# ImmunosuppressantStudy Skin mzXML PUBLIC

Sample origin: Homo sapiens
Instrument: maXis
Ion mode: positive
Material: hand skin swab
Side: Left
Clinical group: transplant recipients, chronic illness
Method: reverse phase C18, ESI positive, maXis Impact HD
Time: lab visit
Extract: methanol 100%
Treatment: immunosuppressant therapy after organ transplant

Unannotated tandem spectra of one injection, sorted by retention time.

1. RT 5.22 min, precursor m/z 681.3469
681.344(100.0) 679.458(20.7) 679.383(15.4) 679.340(9.5) 678.388(9.1) 537.348(5.8) 493.239(20.5) 472.263(4.9) 437.212(10.9) 397.235(5.4) 333.216(5.7) 268.129(4.9) 267.122(17.6) 249.104(5.6) 241.152(4.5) 239.181(5.5) 235.138(5.4) 232.176(5.6) 228.129(5.7) 227.132(6.7) 211.095(8.8) 199.101(4.6) 184.073(14.8) 143.088(4.9) 135.082(5.5) 125.095(7.7) 123.042(7.4) 121.098(7.7)

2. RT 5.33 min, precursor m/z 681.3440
681.344(100.0) 679.458(19.1) 679.403(29.1) 679.367(23.3) 605.280(11.3) 493.242(13.9) 438.213(12.0) 437.213(19.9) 421.236(12.9) 415.234(12.2) 407.286(12.2) 351.210(10.7) 337.275(9.6) 315.193(10.1) 299.202(10.3) 281.084(12.0) 277.112(9.4) 267.121(16.1) 263.234(10.7) 249.112(13.1) 227.128(31.3) 201.114(9.4) 187.117(12.0) 184.073(21.0) 167.105(14.3) 143.112(9.4) 125.094(9.6) 97.101(11.3)

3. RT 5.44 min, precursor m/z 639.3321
639.331(100.0) 637.352(31.0) 637.315(40.4) 566.294(9.7) 471.192(11.6) 452.237(14.1) 451.229(32.7) 437.208(17.8) 432.236(9.4) 431.219(9.2) 411.242(9.0) 399.246(9.9) 387.219(11.4) 293.190(9.4) 267.118(10.8) 253.144(18.2) 243.174(9.9) 233.132(8.8) 228.132(14.3) 227.128(23.5) 225.109(16.0) 209.139(11.6) 191.147(12.5) 167.109(11.4) 151.112(9.0) 145.102(10.8) 129.052(9.0) 125.095(9.4)

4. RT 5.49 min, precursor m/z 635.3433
635.340(100.0) 633.364(11.2) 632.372(3.7) 519.275(3.8) 477.240(5.1) 475.231(13.2) 448.238(5.1) 447.234(17.0) 429.247(5.0) 415.223(5.2) 411.247(4.1) 409.219(14.0) 323.227(4.1) 307.152(3.6) 267.155(3.5) 250.114(5.5) 249.110(35.2) 228.176(4.3) 227.127(19.2) 203.127(3.7) 189.115(4.1) 184.074(3.8) 183.102(9.2) 171.099(4.4) 153.090(4.7) 141.091(4.9) 125.097(6.9) 107.084(4.4)

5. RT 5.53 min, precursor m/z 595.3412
595.343(100.0) 593.338(12.5) 592.351(8.0) 549.337(6.9) 435.234(11.2) 410.223(8.6) 409.220(13.6) 407.242(19.0) 387.236(6.3) 377.196(11.5) 371.695(6.5) 313.181(6.3) 282.102(6.6) 227.130(11.2) 215.145(6.6) 211.133(7.1) 209.116(10.8) 205.117(8.1) 189.115(7.4) 183.099(6.2) 173.095(9.8) 165.090(7.3) 135.081(6.9) 133.102(8.5) 125.094(10.9) 121.101(6.5) 107.085(11.2) 83.084(6.2)

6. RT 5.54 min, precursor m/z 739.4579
739.458(100.0) 737.493(38.1) 737.451(28.2) 737.402(42.2) 736.423(10.2) 579.360(12.3) 579.312(9.5) 552.357(10.6) 415.233(18.0) 409.215(15.0) 381.222(13.6) 365.204(18.6) 353.228(12.5) 336.233(12.7) 301.167(10.6) 233.155(12.1) 228.132(19.9) 227.130(19.9) 200.173(9.5) 191.106(10.8) 190.131(12.3) 184.071(10.2) 176.116(16.1) 157.096(11.4) 151.073(15.9) 133.103(10.2) 125.096(11.7) 123.084(9.7)

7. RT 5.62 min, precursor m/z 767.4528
767.454(100.0) 765.434(20.4) 764.434(5.6) 749.454(6.7) 595.296(5.0) 580.353(4.1) 579.346(14.6) 511.341(7.0) 437.215(8.0) 415.227(6.9) 408.199(3.7) 399.181(7.1) 353.223(10.9) 351.212(4.5) 347.185(4.2) 336.219(4.3) 297.237(3.8) 291.153(4.2) 245.139(7.9) 235.141(4.0) 227.128(18.9) 211.096(6.2) 199.170(4.0) 184.072(5.5) 177.095(3.7) 175.111(5.1) 153.094(5.0) 139.109(3.7)

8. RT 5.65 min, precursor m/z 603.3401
601.360(31.0) 569.324(12.1) 567.313(12.9) 472.334(11.4) 416.231(14.0) 415.229(65.9) 413.261(12.1) 409.253(14.0) 398.216(11.9) 397.222(30.7) 390.188(17.1) 383.200(12.1) 345.175(17.1) 249.148(11.6) 245.140(11.9) 229.145(13.2) 228.131(18.3) 227.129(100.0) 213.113(14.7) 209.155(20.4) 191.110(14.7) 189.114(40.1) 174.119(11.4) 171.103(18.3) 167.109(14.2) 153.091(16.8) 125.096(39.5) 119.086(17.3)

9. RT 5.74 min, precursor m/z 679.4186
679.417(100.0) 677.354(30.3) 489.235(10.6) 475.223(7.8) 453.327(7.8) 437.223(8.5) 437.190(8.0) 381.224(8.0) 365.199(9.8) 364.197(7.8) 342.191(10.4) 293.213(10.3) 293.183(10.3) 249.112(8.8) 243.172(8.1) 231.139(8.8) 228.204(16.5) 227.199(70.8) 227.129(12.2) 193.123(9.9) 184.074(25.2) 175.146(10.9) 167.105(8.3) 163.112(8.8) 153.090(10.4) 151.109(10.6) 147.114(10.3) 125.094(12.1)

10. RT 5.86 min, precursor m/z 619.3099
619.308(100.0) 617.375(4.7) 617.333(4.3) 558.014(18.0) 541.007(5.0) 540.008(49.4) 499.367(9.4) 477.990(22.7) 475.998(10.1) 457.982(6.6) 455.986(13.2) 415.974(8.7) 415.225(6.4) 413.976(8.5) 393.973(12.9) 354.938(6.3) 353.955(7.6) 333.942(5.9) 331.955(4.3) 329.961(3.8) 301.179(3.8) 291.939(4.4) 289.946(4.5) 287.949(5.3) 269.933(4.1) 228.135(3.8) 227.129(4.9) 125.094(6.5)

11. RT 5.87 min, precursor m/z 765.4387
765.435(100.0) 763.428(54.0) 703.378(11.6) 647.333(11.4) 591.354(12.6) 578.336(10.4) 577.340(18.2) 541.285(10.9) 522.340(11.1) 473.295(11.1) 443.200(10.4) 439.243(11.4) 437.214(14.8) 415.225(11.6) 399.231(13.1) 397.225(13.3) 351.212(26.9) 323.188(13.8) 293.208(14.5) 256.303(13.6) 227.200(36.3) 227.130(33.4) 212.096(13.6) 211.092(14.0) 205.119(16.5) 204.130(12.3) 189.116(16.5) 171.101(13.6)

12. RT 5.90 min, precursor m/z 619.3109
619.310(100.0) 602.011(5.2) 558.073(4.5) 558.017(16.5) 541.011(5.2) 540.007(40.7) 499.362(10.5) 477.989(17.1) 475.995(12.5) 457.985(4.4) 455.987(13.4) 415.972(6.6) 413.979(7.5) 397.218(4.4) 393.973(15.1) 373.965(5.6) 353.953(5.1) 351.962(4.7) 332.953(4.3) 331.953(5.0) 329.959(4.5) 290.009(3.9) 289.942(6.1) 227.128(8.9) 205.124(4.7) 189.114(4.4) 125.993(4.5) 107.084(4.2)

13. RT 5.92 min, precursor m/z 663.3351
663.336(100.0) 661.411(4.2) 661.376(4.8) 563.405(3.1) 561.389(5.1) 543.379(4.2) 505.309(4.5) 455.238(4.7) 422.259(3.5) 421.262(3.8) 379.259(3.5) 363.198(3.4) 361.209(6.7) 233.166(3.5) 228.129(4.0) 227.131(8.1) 225.163(3.5) 217.126(4.0) 213.162(3.3) 199.150(6.9) 189.120(3.4) 184.073(12.4) 177.125(3.5) 151.078(4.0) 147.081(3.9) 141.092(4.4) 109.063(3.1) 105.068(4.9)

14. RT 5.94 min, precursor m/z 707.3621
707.362(100.0) 705.430(5.6) 705.382(9.5) 607.432(7.2) 605.420(7.3) 587.412(6.1) 483.313(6.3) 481.289(5.6) 439.287(6.9) 437.303(6.0) 385.291(6.1) 317.193(5.8) 293.221(5.9) 267.172(6.1) 259.168(7.2) 235.144(6.8) 227.128(10.8) 219.136(7.1) 213.114(5.7) 193.159(6.0) 189.110(8.1) 184.074(20.9) 167.105(7.6) 163.110(9.5) 151.114(5.4) 149.097(6.5) 137.131(6.1) 125.096(8.3)

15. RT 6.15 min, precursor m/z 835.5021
835.501(100.0) 833.461(5.9) 833.415(2.9) 832.550(1.2) 832.485(1.6) 832.435(1.7) 831.563(1.6) 817.493(1.2) 738.502(1.6) 737.504(5.4) 671.454(1.6) 410.314(1.2) 387.235(1.5) 335.205(1.8) 333.210(1.5) 333.173(1.1) 303.194(1.5) 282.163(1.1) 277.174(1.5) 259.127(1.4) 228.204(6.7) 227.200(12.1) 195.102(1.2) 191.148(1.2) 189.129(1.7) 150.125(1.2) 144.118(1.2) 133.082(1.6)

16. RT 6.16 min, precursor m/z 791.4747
791.476(100.0) 789.436(2.8) 788.522(1.3) 695.484(1.8) 694.477(7.3) 693.479(15.8) 601.384(1.3) 561.321(1.2) 549.359(1.1) 535.330(1.2) 465.241(1.3) 457.220(1.5) 451.204(1.2) 417.290(1.2) 399.161(1.4) 393.217(1.6) 385.232(1.2) 382.216(1.8) 288.157(1.5) 251.140(2.0) 229.205(2.0) 228.201(7.6) 227.202(9.4) 227.126(5.2) 221.151(1.6) 184.072(1.9) 177.114(1.9) 165.081(1.7)

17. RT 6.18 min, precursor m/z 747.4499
747.450(100.0) 745.416(4.8) 651.453(4.5) 650.450(36.3) 649.448(59.8) 555.367(4.5) 423.234(3.8) 409.226(3.7) 404.248(3.9) 397.229(3.7) 387.244(3.7) 383.210(3.9) 369.231(3.9) 365.224(4.4) 315.204(4.3) 275.172(4.1) 269.154(3.9) 245.139(7.1) 228.203(10.1) 227.201(11.4) 227.129(17.7) 190.113(4.1) 189.108(5.9) 181.123(4.6) 173.132(4.1) 157.105(3.8) 125.093(4.2) 111.042(4.1)

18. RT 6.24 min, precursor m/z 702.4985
702.499(8.2) 700.448(5.7) 699.452(8.5) 699.408(4.2) 471.300(4.1) 457.326(4.0) 405.303(5.0) 403.287(4.5) 391.223(4.2) 284.328(3.9) 277.217(4.1) 256.232(4.7) 245.123(4.4) 228.203(19.3) 227.200(100.0) 227.129(9.2) 221.120(4.4) 184.074(6.3) 183.099(4.2) 177.113(6.9) 171.106(4.0) 135.079(4.6) 133.102(4.8) 133.085(7.4) 125.094(7.4) 121.101(5.9) 95.087(5.5) 87.044(5.0)

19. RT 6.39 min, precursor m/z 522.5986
522.597(100.0) 519.832(7.4) 444.336(6.3) 443.336(22.4) 443.295(10.1) 298.344(7.4) 286.080(7.9) 284.923(5.4) 270.319(9.0) 263.234(6.7) 258.185(5.4) 245.131(5.6) 227.128(8.2) 205.016(5.9) 189.116(7.6) 184.073(9.8) 173.129(7.7) 173.094(8.8) 171.097(7.4) 166.089(6.7) 153.090(6.3) 151.086(5.7) 133.096(7.1) 133.065(6.0) 119.084(9.9) 107.083(8.1) 86.095(6.3) 73.025(5.9)

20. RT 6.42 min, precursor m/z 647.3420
647.340(100.0) 645.409(12.3) 613.321(3.6) 527.396(7.8) 407.291(3.7) 403.261(5.8) 349.273(5.4) 333.168(6.9) 331.273(3.8) 317.186(4.7) 312.192(3.8) 267.151(3.6) 265.177(3.6) 257.152(3.8) 253.192(3.5) 251.115(4.7) 227.130(5.3) 215.176(3.8) 215.153(3.7) 213.116(5.6) 190.122(4.0) 189.114(6.5) 184.072(5.5) 177.115(4.8) 159.123(3.5) 133.102(4.7) 129.088(4.3) 89.057(3.6)

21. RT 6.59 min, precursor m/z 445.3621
443.427(2.0) 443.333(100.0) 227.131(2.7) 163.150(2.9) 133.088(3.0)

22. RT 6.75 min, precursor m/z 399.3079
399.308(100.0) 316.011(0.7) 297.298(3.2) 296.295(16.2) 294.983(0.8) 267.216(0.7) 255.234(0.7) 239.230(1.1) 235.978(0.7) 233.134(0.8) 219.170(0.7) 203.059(0.7) 198.134(0.8) 191.180(1.0) 187.110(0.9) 184.110(0.7) 181.123(0.8) 165.942(0.8) 148.823(0.7) 148.124(0.7) 138.103(0.9) 111.077(0.7) 109.061(0.8) 107.084(0.9) 101.051(0.8) 100.110(0.7) 96.093(0.7) 95.083(1.4)

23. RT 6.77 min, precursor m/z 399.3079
399.307(100.0) 397.315(1.1) 381.030(0.9) 356.271(1.2) 353.230(1.0) 311.295(2.0) 306.183(1.0) 298.309(1.0) 297.296(6.3) 296.296(21.5) 291.151(1.0) 283.264(0.9) 272.154(1.0) 239.225(1.1) 219.179(1.0) 212.079(1.2) 205.127(0.9) 171.115(1.1) 165.094(1.2) 149.134(1.0) 139.076(1.0) 138.058(1.4) 137.098(1.0) 127.075(1.1) 109.098(1.4) 93.068(1.0) 85.102(1.4) 82.027(1.4)

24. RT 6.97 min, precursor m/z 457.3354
455.346(58.0) 383.315(43.2) 366.325(42.0) 279.170(42.0) 274.040(40.7) 239.147(59.3) 237.153(49.4) 229.167(40.7) 225.164(43.2) 191.184(46.9) 191.139(59.3) 176.153(40.7) 152.106(44.4) 151.020(40.7) 149.130(43.2) 147.117(66.7) 135.115(56.8) 133.108(44.4) 133.089(45.7) 129.061(54.3) 127.075(40.7) 121.103(81.5) 109.100(83.9) 109.065(80.3) 107.090(54.3) 105.069(97.5) 95.086(100.0) 79.053(51.9)

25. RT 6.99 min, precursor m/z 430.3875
430.383(10.5) 378.348(3.9) 326.329(5.8) 325.327(18.5) 324.327(21.4) 313.298(5.8) 312.298(40.2) 311.294(100.0) 297.282(7.5) 282.164(3.9) 235.232(4.7) 233.072(3.9) 231.142(3.9) 228.179(4.9) 228.143(5.1) 227.148(4.7) 209.091(4.2) 177.164(5.4) 159.117(4.2) 155.090(3.9) 135.080(4.2) 134.107(4.6) 129.070(3.9) 123.116(4.1) 113.061(4.2) 95.086(3.9) 89.058(3.9) 85.100(5.6)

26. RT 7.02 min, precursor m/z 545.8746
543.580(30.8) 543.355(57.2) 542.558(38.5) 525.288(41.0) 419.228(39.3) 377.220(36.8) 337.231(33.3) 300.236(32.5) 283.268(46.1) 281.244(35.0) 254.252(30.8) 250.115(36.8) 245.137(78.6) 227.129(43.6) 209.117(32.5) 202.106(31.6) 201.172(43.6) 190.119(35.9) 189.115(63.2) 177.114(100.0) 176.159(29.9) 175.098(35.9) 165.130(29.9) 165.089(30.8) 143.105(29.9) 133.086(69.2) 101.085(31.6) 89.059(47.8)

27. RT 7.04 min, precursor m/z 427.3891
424.496(3.3) 384.246(3.7) 337.202(3.7) 326.334(5.0) 325.330(23.4) 324.326(100.0) 324.262(2.9) 323.315(11.6) 322.308(36.0) 312.293(5.1) 311.293(57.7) 245.193(4.2) 236.174(3.4) 235.086(3.8) 226.159(3.7) 195.096(3.9) 161.096(3.4) 151.071(3.8) 149.088(4.1) 136.130(3.3) 125.097(3.8) 121.101(3.3) 120.102(3.3) 109.099(4.3) 102.093(4.1) 97.099(3.4) 95.079(3.3) 79.054(3.8)

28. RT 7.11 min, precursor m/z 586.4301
584.472(46.0) 583.888(51.0) 569.327(34.0) 503.419(37.0) 481.265(32.0) 371.231(65.0) 353.169(32.0) 317.170(100.0) 314.207(39.0) 311.330(32.0) 308.302(48.0) 265.198(33.0) 257.223(35.0) 227.131(35.0) 213.173(36.0) 213.113(34.0) 195.104(46.0) 191.108(32.0) 176.111(38.0) 171.144(45.0) 155.107(33.0) 151.111(41.0) 148.087(54.0) 143.104(50.0) 133.088(84.0) 97.067(33.0) 89.057(74.0) 80.057(35.0)

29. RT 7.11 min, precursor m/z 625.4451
625.446(4.4) 623.031(41.9) 622.027(100.0) 621.927(4.5) 607.432(4.7) 558.020(7.4) 541.012(5.5) 540.007(12.5) 477.989(6.9) 475.992(7.8) 455.981(4.9) 438.344(7.8) 437.342(8.9) 420.337(5.2) 419.326(15.7) 413.974(5.4) 393.970(6.8) 331.954(6.1) 255.190(4.5) 251.174(5.2) 241.162(5.1) 229.159(4.3) 228.137(4.1) 215.143(5.8) 199.145(6.8) 185.132(8.3) 137.136(5.5) 95.086(6.2)

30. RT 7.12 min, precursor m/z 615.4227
615.421(100.0) 613.403(11.2) 613.330(6.0) 499.370(6.0) 491.211(5.5) 425.342(5.9) 425.305(5.7) 415.298(6.2) 409.241(5.5) 319.188(6.4) 317.173(6.5) 311.291(9.6) 307.305(8.2) 257.146(6.4) 224.166(5.5) 211.157(6.9) 189.116(6.5) 185.135(5.7) 181.087(6.7) 175.115(8.4) 173.136(6.2) 157.102(5.7) 149.133(6.0) 145.110(5.7) 143.086(6.4) 127.111(8.9) 112.085(5.5) 95.068(6.7)

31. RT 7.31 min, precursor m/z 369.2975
369.297(100.0) 321.168(3.1) 310.221(3.2) 268.260(17.5) 189.173(3.1) 164.149(3.3) 147.117(3.8)

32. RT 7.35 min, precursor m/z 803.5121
803.511(100.0) 801.517(5.2) 801.493(4.9) 800.500(4.8) 799.538(2.9) 766.451(3.0) 690.484(2.8) 629.397(2.9) 505.356(3.0) 500.350(2.8) 483.344(2.7) 457.318(3.2) 437.348(3.4) 388.161(2.7) 375.173(4.0) 333.159(3.3) 320.112(2.7) 312.361(5.0) 311.291(11.5) 284.267(3.0) 283.262(8.3) 271.163(3.0) 227.128(3.0) 215.176(4.0) 184.074(7.4) 153.124(2.9) 134.100(3.0) 89.058(4.2)

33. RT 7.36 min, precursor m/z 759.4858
759.484(100.0) 757.453(9.3) 716.416(3.7) 715.398(4.2) 661.482(4.0) 612.909(3.1) 561.004(3.1) 535.327(2.9) 506.372(4.0) 451.229(3.6) 427.239(3.0) 417.235(3.7) 399.240(3.5) 398.250(2.8) 397.223(3.5) 353.263(3.0) 311.295(7.5) 297.224(3.1) 293.207(3.8) 289.218(2.9) 289.193(4.2) 284.266(5.9) 283.262(9.1) 269.150(2.9) 227.126(4.9) 184.071(4.8) 133.085(4.7) 126.067(2.7)

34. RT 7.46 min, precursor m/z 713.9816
710.440(16.8) 617.456(28.3) 485.345(19.8) 469.343(17.7) 455.373(32.6) 442.322(22.3) 422.251(16.8) 415.226(26.5) 378.220(17.7) 377.213(44.5) 349.188(16.5) 319.225(16.5) 284.266(19.8) 283.264(100.0) 283.174(23.5) 261.147(27.7) 241.145(19.5) 227.126(62.8) 221.140(17.4) 199.087(21.3) 189.109(19.2) 178.118(18.0) 177.110(71.3) 161.132(25.9) 137.119(17.4) 133.087(86.0) 125.134(19.8) 89.058(36.6)

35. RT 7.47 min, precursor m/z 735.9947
734.453(55.0) 734.066(26.2) 733.458(100.0) 724.450(26.2) 711.409(26.8) 565.355(25.5) 556.447(34.9) 549.344(25.5) 548.364(34.9) 547.363(44.3) 437.222(45.6) 421.214(26.2) 405.224(39.6) 377.216(30.2) 351.261(30.9) 319.226(30.2) 261.239(41.6) 243.213(31.5) 239.124(41.6) 227.130(34.2) 209.102(40.9) 207.105(24.8) 177.109(36.2) 177.085(30.9) 175.100(29.5) 144.078(67.8) 133.086(51.0) 89.062(37.6)

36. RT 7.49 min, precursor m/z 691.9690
690.463(19.1) 689.459(30.7) 671.423(18.4) 551.301(19.1) 505.353(21.3) 457.309(18.4) 421.244(22.0) 377.299(18.4) 377.214(19.5) 375.203(32.8) 333.189(28.9) 283.179(22.0) 227.132(23.8) 221.135(23.1) 207.137(26.3) 189.106(18.4) 184.072(55.2) 178.120(26.3) 177.114(82.3) 167.107(18.0) 166.091(22.7) 153.090(19.5) 147.081(20.2) 137.097(18.8) 134.091(18.8) 133.086(100.0) 111.115(21.3) 89.059(35.4)

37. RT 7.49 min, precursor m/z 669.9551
667.442(27.7) 413.282(13.4) 401.235(15.8) 378.211(14.4) 377.214(37.6) 375.196(16.8) 369.227(13.9) 348.252(14.6) 347.264(13.9) 333.187(29.2) 331.178(13.9) 289.163(24.5) 287.144(17.6) 283.261(16.1) 283.173(21.0) 231.142(13.4) 221.134(25.2) 185.076(15.3) 184.073(100.0) 184.045(15.8) 177.112(73.3) 175.094(18.6) 166.089(13.9) 149.134(13.9) 134.090(15.8) 133.085(77.0) 89.059(51.7) 83.084(18.3)

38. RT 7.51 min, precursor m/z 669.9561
668.436(14.1) 667.439(22.0) 667.398(15.8) 666.434(14.6) 655.359(12.3) 567.365(15.8) 529.363(14.1) 428.366(17.8) 421.237(19.3) 401.233(20.0) 397.217(18.8) 377.222(14.6) 283.170(13.1) 239.238(12.8) 227.132(13.8) 211.131(13.1) 189.117(12.3) 188.103(19.0) 185.074(20.7) 184.073(100.0) 177.112(32.6) 175.099(15.8) 167.112(14.1) 133.085(55.8) 123.084(15.3) 117.088(12.6) 89.062(23.0) 87.043(13.8)

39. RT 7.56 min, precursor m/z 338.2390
336.184(43.8) 333.213(57.9) 319.196(84.2) 280.169(66.7) 247.132(75.4) 237.099(75.4) 177.151(66.7) 163.148(100.0) 161.091(71.9) 159.119(50.9) 135.117(89.5) 131.059(54.4) 125.090(56.2) 125.065(57.9) 123.082(59.7) 121.106(52.6) 107.082(80.7) 107.070(59.7) 97.104(56.2) 93.069(42.1) 83.049(61.4)

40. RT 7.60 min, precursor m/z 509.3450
509.346(100.0) 507.357(15.0) 506.349(10.9) 457.363(5.3) 426.341(5.0) 365.230(6.6) 319.231(6.6) 313.274(10.9) 300.267(5.6) 298.348(5.7) 283.140(4.8) 281.100(5.0) 227.196(4.7) 227.124(5.0) 225.076(5.1) 197.077(5.6) 195.059(4.8) 189.110(6.0) 173.135(5.1) 163.144(4.7) 162.043(5.3) 159.093(5.0) 148.119(5.3) 127.109(5.6) 125.003(5.6) 109.122(6.2) 93.069(4.7) 91.056(10.9)

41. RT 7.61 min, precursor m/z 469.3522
467.536(72.6) 467.444(4.8) 466.534(100.0) 419.247(3.6) 407.362(2.8) 299.348(6.7) 299.294(3.4) 298.347(10.3) 248.207(3.0) 226.168(2.8) 214.253(9.9) 213.111(4.6) 203.187(3.0) 193.085(3.6) 183.098(2.8) 179.083(3.0) 170.103(2.8) 159.120(3.3) 157.084(4.9) 139.073(5.2) 126.029(2.8) 111.081(3.6) 99.081(2.8) 95.085(6.0) 94.065(2.8) 91.059(3.3) 87.081(3.0) 83.084(3.6)

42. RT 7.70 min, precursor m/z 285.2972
285.299(100.0) 214.210(13.5) 178.125(13.1) 175.153(11.9) 169.149(11.9) 135.117(16.2) 135.089(12.7) 130.099(11.5) 125.134(11.5) 123.120(11.9) 121.103(21.2) 116.104(19.2) 114.093(13.1) 112.066(12.3) 107.085(11.9) 102.092(32.3) 97.103(31.1) 97.088(11.5) 97.046(12.3) 95.080(12.3) 93.070(31.5) 89.080(12.7) 88.072(15.0) 83.051(12.3) 81.060(15.0) 79.055(14.6) 77.036(16.2) 74.060(11.9)

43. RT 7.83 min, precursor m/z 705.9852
703.445(18.7) 702.395(10.9) 543.386(11.7) 513.388(13.6) 485.346(19.5) 465.264(13.1) 421.243(18.9) 419.231(14.2) 411.319(11.9) 391.201(12.2) 377.216(26.8) 375.198(25.3) 371.241(14.2) 333.190(17.8) 309.188(11.4) 289.159(15.0) 283.171(29.5) 225.073(12.0) 188.103(18.9) 177.112(76.3) 166.091(33.9) 134.090(17.8) 133.086(100.0) 117.089(21.1) 113.062(18.9) 111.117(12.6) 89.058(42.6) 85.096(16.7)

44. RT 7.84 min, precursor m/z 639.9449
638.439(27.0) 637.436(39.0) 614.350(16.9) 613.343(16.9) 471.322(31.9) 441.319(17.2) 421.238(16.9) 419.225(17.7) 387.193(19.1) 377.214(43.9) 335.343(44.1) 333.325(18.8) 331.170(16.9) 317.171(20.4) 283.175(31.1) 227.127(25.3) 221.137(20.4) 213.112(16.9) 199.098(17.2) 178.116(19.1) 177.111(81.7) 161.099(16.3) 144.079(18.0) 133.086(100.0) 124.081(20.4) 97.099(16.1) 95.083(18.0) 89.059(48.8)

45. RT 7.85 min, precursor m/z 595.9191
593.435(14.7) 571.322(13.2) 569.311(13.2) 551.302(15.5) 499.360(13.2) 485.349(15.7) 422.243(19.4) 421.242(27.7) 378.222(15.9) 377.210(45.7) 375.197(15.7) 333.191(28.1) 289.161(23.6) 283.175(17.2) 239.147(18.0) 195.124(18.2) 177.113(60.3) 166.093(12.0) 144.078(18.2) 133.086(100.0) 89.059(39.5)

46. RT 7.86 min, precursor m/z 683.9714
681.449(22.3) 567.293(12.5) 513.373(14.8) 441.323(16.4) 421.241(28.0) 419.226(14.8) 377.214(32.8) 341.344(11.4) 334.194(14.7) 333.191(47.3) 327.199(12.2) 314.278(13.8) 309.189(21.5) 303.143(11.4) 289.160(11.4) 287.147(12.2) 283.174(33.5) 239.148(13.9) 227.128(19.0) 221.141(21.9) 210.116(15.5) 184.071(11.9) 177.112(58.6) 144.075(21.8) 133.085(100.0) 117.091(20.4) 109.100(17.9) 89.059(50.7)

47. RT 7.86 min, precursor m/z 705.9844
703.468(11.2) 683.390(11.3) 543.440(18.2) 542.440(11.6) 524.428(13.2) 524.279(13.2) 499.356(10.9) 463.241(11.3) 443.301(14.7) 441.321(10.9) 421.240(15.7) 377.214(37.8) 333.188(13.1) 289.166(11.9) 283.176(17.7) 245.136(12.2) 227.128(12.2) 221.136(16.0) 210.113(15.1) 178.113(14.7) 177.112(57.5) 175.095(10.7) 166.091(10.6) 144.077(20.4) 133.085(100.0) 117.090(14.3) 109.099(11.8) 89.060(29.6)

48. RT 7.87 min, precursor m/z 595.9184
569.313(15.3) 527.383(17.7) 487.330(12.3) 485.338(14.3) 479.258(11.7) 455.335(12.3) 421.236(23.8) 377.215(24.0) 375.194(23.0) 349.183(12.3) 333.185(31.3) 331.179(17.0) 289.163(20.0) 283.175(17.9) 267.180(11.9) 243.122(13.4) 221.141(49.1) 177.113(55.1) 133.086(100.0) 89.058(54.1) 85.100(12.3)

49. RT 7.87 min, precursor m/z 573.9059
569.315(48.5) 553.682(20.4) 525.289(32.2) 499.359(18.3) 471.328(27.0) 463.250(23.5) 435.225(18.3) 427.303(22.8) 421.239(35.0) 377.216(64.7) 333.191(30.8) 303.138(23.5) 289.160(28.0) 283.174(25.6) 275.161(21.4) 266.156(22.8) 221.140(29.1) 177.112(100.0) 144.077(37.7) 133.086(100.0) 123.116(23.2) 89.059(67.8) 87.042(21.4)

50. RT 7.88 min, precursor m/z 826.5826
826.573(8.1) 824.533(7.9) 823.564(6.9) 822.590(9.2) 811.508(7.1) 809.556(7.6) 752.495(7.8) 521.349(7.9) 483.360(7.4) 387.235(6.9) 339.179(7.1) 312.302(14.2) 311.296(100.0) 307.191(14.9) 249.222(8.1) 227.200(31.4) 227.127(7.9) 199.101(8.1) 184.070(6.6) 175.098(7.9) 171.135(10.2) 147.120(6.7) 133.080(6.9) 126.099(7.4) 109.111(6.6) 109.064(8.1) 99.047(7.1) 95.085(9.3)

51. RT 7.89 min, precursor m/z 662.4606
657.371(18.5) 613.335(15.4) 483.368(20.8) 469.350(17.2) 457.321(14.2) 421.238(18.8) 419.227(34.0) 387.200(19.8) 378.217(18.1) 377.211(57.2) 369.190(16.3) 333.185(39.7) 331.169(20.9) 289.162(17.2) 283.178(19.1) 239.149(17.0) 227.128(51.1) 221.137(29.7) 213.111(29.7) 199.094(18.3) 189.112(14.4) 184.073(32.8) 178.116(22.5) 177.112(100.0) 175.096(22.2) 133.086(93.1) 102.064(16.2) 89.059(48.0)
